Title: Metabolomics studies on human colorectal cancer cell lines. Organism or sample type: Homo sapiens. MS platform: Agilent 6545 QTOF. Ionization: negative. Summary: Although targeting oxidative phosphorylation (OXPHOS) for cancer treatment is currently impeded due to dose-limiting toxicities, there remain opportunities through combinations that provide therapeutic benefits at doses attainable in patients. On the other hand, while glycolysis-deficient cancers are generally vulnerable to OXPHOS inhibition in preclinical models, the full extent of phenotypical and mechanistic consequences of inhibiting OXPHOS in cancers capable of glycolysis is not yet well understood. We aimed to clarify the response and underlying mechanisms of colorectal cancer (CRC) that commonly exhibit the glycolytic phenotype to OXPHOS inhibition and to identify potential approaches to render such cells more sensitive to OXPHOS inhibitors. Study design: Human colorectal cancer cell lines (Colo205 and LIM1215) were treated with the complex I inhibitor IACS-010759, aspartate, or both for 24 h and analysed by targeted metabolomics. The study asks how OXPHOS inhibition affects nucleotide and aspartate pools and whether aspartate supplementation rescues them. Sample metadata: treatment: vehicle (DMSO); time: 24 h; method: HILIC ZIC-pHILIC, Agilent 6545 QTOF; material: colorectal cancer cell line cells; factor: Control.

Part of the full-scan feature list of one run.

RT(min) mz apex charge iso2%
14.31 167.087 3.0e3 - -
14.31 211.079 2.6e3 - -
14.31 161.055 2.5e3 - -
14.31 257.938 2.0e3 - -
14.33 162.056 2.2e3 - -
14.34 154.048 3.8e3 - -
14.34 199.033 2.4e3 - -
14.34 544.993 2.4e3 - -
14.34 245.004 2.3e3 - -
14.35 115.072 5.9e3 - -
14.36 205.099 7.3e3 - -
14.37 603.986 2.6e3 - -
14.38 288.020 4.3e3 - -
14.38 116.929 2.4e3 - -
14.38 247.451 2.4e3 - -
14.38 644.958 2.3e3 - -
14.38 293.196 2.1e3 - -
14.39 173.082 2.4e3 - -
14.39 175.069 2.1e3 - -
14.42 260.013 2.4e3 - -
14.43 162.041 3.8e3 - -
14.44 251.119 6.6e3 - -
14.46 288.075 3.6e3 - -
14.48 112.018 2.7e3 - -
14.51 267.050 2.2e3 - -
14.52 444.997 2.8e3 - -
14.53 75.009 4.1e3 - -
14.53 247.448 2.5e3 - -
14.55 154.037 2.4e3 - -
14.55 289.056 2.2e3 - -
14.57 96.989 3.0e3 - -
14.57 290.087 2.8e3 - -
14.59 288.055 8.2e3 - -
14.59 394.997 4.0e3 - -
14.59 112.021 3.2e3 - -
14.60 239.021 7.0e3 - -
14.61 418.099 3.0e3 - -
14.61 603.986 2.4e3 - -
14.61 250.976 2.0e3 - -
14.62 469.944 2.8e3 - -
14.62 137.049 2.2e3 - -
14.63 139.014 2.1e3 - -
14.64 335.012 3.3e3 - -
14.64 243.062 3.3e3 - -
14.65 316.980 5.8e3 1 -
14.65 317.001 2.9e3 - -
14.65 243.082 2.2e3 - -
14.66 334.991 6.7e3 - -
14.66 309.015 3.2e3 - -
14.69 562.900 3.8e3 - -
14.69 238.025 2.3e3 - -
14.69 384.149 2.1e3 - -
14.70 352.097 4.6e3 - -
14.70 238.007 4.3e3 - -
14.70 242.041 3.9e3 - -
14.70 137.035 3.1e3 - -
14.71 333.994 2.0e3 - -
14.72 308.994 6.1e3 - -
14.72 405.126 2.7e3 - -
14.72 353.080 2.4e3 - -
14.73 494.993 2.4e3 - -
14.73 427.085 2.4e3 - -
14.74 421.077 3.0e3 - -
14.74 140.071 3.0e3 - -
14.74 117.020 2.6e3 - -
14.75 85.041 8.1e3 - -
14.75 265.043 2.8e3 - -
14.75 303.058 2.5e3 - -
14.77 308.011 2.6e3 - -
14.78 326.059 2.5e3 - -
14.78 391.153 2.1e3 - -
14.79 384.147 2.8e3 - -
14.79 130.023 2.3e3 - -
14.79 693.970 2.2e3 - -
14.80 405.104 4.9e3 - -
14.81 163.040 5.8e3 - -
14.81 202.066 5.7e3 - -
14.81 572.078 5.0e3 1 -
14.81 305.044 3.6e3 - -
14.81 603.987 2.5e3 - -
14.82 399.096 5.3e3 1 -
14.82 182.032 5.0e3 - -
14.82 78.960 4.6e3 - -
14.82 148.041 3.4e3 - -
14.82 399.118 2.5e3 - -
14.83 166.013 9.0e3 - -
14.83 163.056 3.6e3 - -
14.83 218.022 2.5e3 - -
14.83 93.035 2.3e3 - -
14.83 242.059 2.2e3 - -
14.84 166.028 5.5e3 - -
14.84 191.016 2.5e3 - -
14.84 544.226 2.1e3 - -
14.86 417.095 9.9e3 - -
14.86 356.032 4.3e3 - -
14.86 192.030 2.3e3 - -
14.87 101.036 5.3e3 - -
14.89 341.171 4.0e3 - -
14.89 152.996 3.5e3 - -
14.89 222.116 2.6e3 - -
14.89 348.091 2.3e3 - -
14.90 101.024 1.0e4 - -
14.90 124.015 3.6e3 - -
14.90 341.192 2.7e3 - -
14.90 116.007 2.4e3 - -
14.90 151.061 2.1e3 - -
14.91 168.025 7.7e3 - -
14.91 335.049 6.5e3 1 -
14.92 120.053 5.1e3 - -
14.92 247.048 3.8e3 - -
14.93 355.033 8.0e3 - -
14.93 171.004 7.0e3 - -
14.93 246.065 5.5e3 - -
14.93 147.044 2.2e3 - -
14.93 153.011 2.0e3 - -
14.95 222.098 4.6e3 - -
14.95 355.054 3.7e3 - -
14.95 335.069 2.8e3 - -
14.95 73.030 2.4e3 - -
14.97 413.996 2.1e3 - -
14.98 326.055 2.6e3 - -
15.00 189.034 2.9e3 - -
15.00 331.001 2.6e3 - -
15.00 61.004 2.2e3 - -
15.01 60.994 4.0e3 - -
15.01 247.455 2.2e3 - -
15.02 71.024 5.5e3 - -
15.02 211.001 3.5e3 - -
15.02 418.098 2.5e3 - -
15.04 161.046 2.7e3 - -
15.04 444.996 2.7e3 - -
15.05 252.062 2.8e3 - -
15.07 373.082 2.3e3 - -
15.08 235.972 3.0e3 - -
15.08 344.999 3.0e3 - -
15.08 139.014 2.1e3 - -
15.11 352.097 9.0e3 - -
15.13 112.015 2.7e3 - -
15.14 164.984 3.3e3 - -
15.15 156.945 3.8e3 - -
15.15 156.959 2.4e3 - -
15.16 120.053 4.6e3 - -
15.16 166.069 3.2e3 - -
15.16 444.996 3.1e3 - -
15.16 603.987 2.6e3 - -
15.17 164.054 4.2e3 - -
15.17 293.890 2.5e3 - -
15.17 336.920 2.5e3 - -
15.18 174.957 1.0e4 - -
15.19 115.921 4.7e3 - -
15.19 281.002 2.8e3 - -
15.21 330.979 4.8e3 - -
15.21 418.097 2.9e3 - -
15.21 155.962 2.8e3 - -
15.21 1005.008 2.4e3 - -
15.22 313.951 5.5e3 - -
15.22 411.089 3.1e3 - -
15.23 214.089 3.7e3 - -
15.23 471.941 2.7e3 - -
15.24 310.921 3.0e3 - -
15.25 163.025 3.0e3 - -
15.26 325.205 2.9e3 - -
15.26 138.018 2.1e3 - -
15.27 292.911 4.7e3 - -
15.27 338.003 3.0e3 - -
15.27 353.101 2.9e3 - -
15.27 137.936 2.4e3 - -
15.27 189.076 2.1e3 - -
15.27 391.906 2.1e3 - -
15.28 164.038 7.9e3 - -
15.28 127.026 3.8e3 - -
15.28 435.105 3.6e3 - -
15.28 166.069 3.3e3 - -
15.28 294.901 2.6e3 - -
15.28 172.019 2.5e3 - -
15.28 190.997 2.4e3 - -
15.30 132.923 4.9e3 - -
15.30 188.939 4.4e3 - -
15.30 234.924 3.3e3 - -
15.30 132.938 2.7e3 - -
15.30 406.901 2.2e3 - -
15.31 292.891 9.4e3 - -
15.31 353.079 6.3e3 - -
15.31 95.992 5.5e3 - -
15.31 122.983 3.0e3 - -
15.31 233.039 2.8e3 - -
15.31 228.932 2.6e3 - -
15.33 136.951 7.1e3 - -
15.33 156.946 4.4e3 - -
15.34 242.051 2.7e3 - -
15.34 314.929 2.3e3 - -
15.35 155.947 5.4e3 - -
15.35 120.053 5.1e3 - -
15.35 526.067 2.2e3 - -
15.35 147.044 2.0e3 - -
15.36 435.106 4.1e3 - -
15.36 161.054 2.9e3 - -
15.36 127.040 2.8e3 - -
15.37 165.056 1.0e4 - -
15.37 310.901 6.2e3 - -
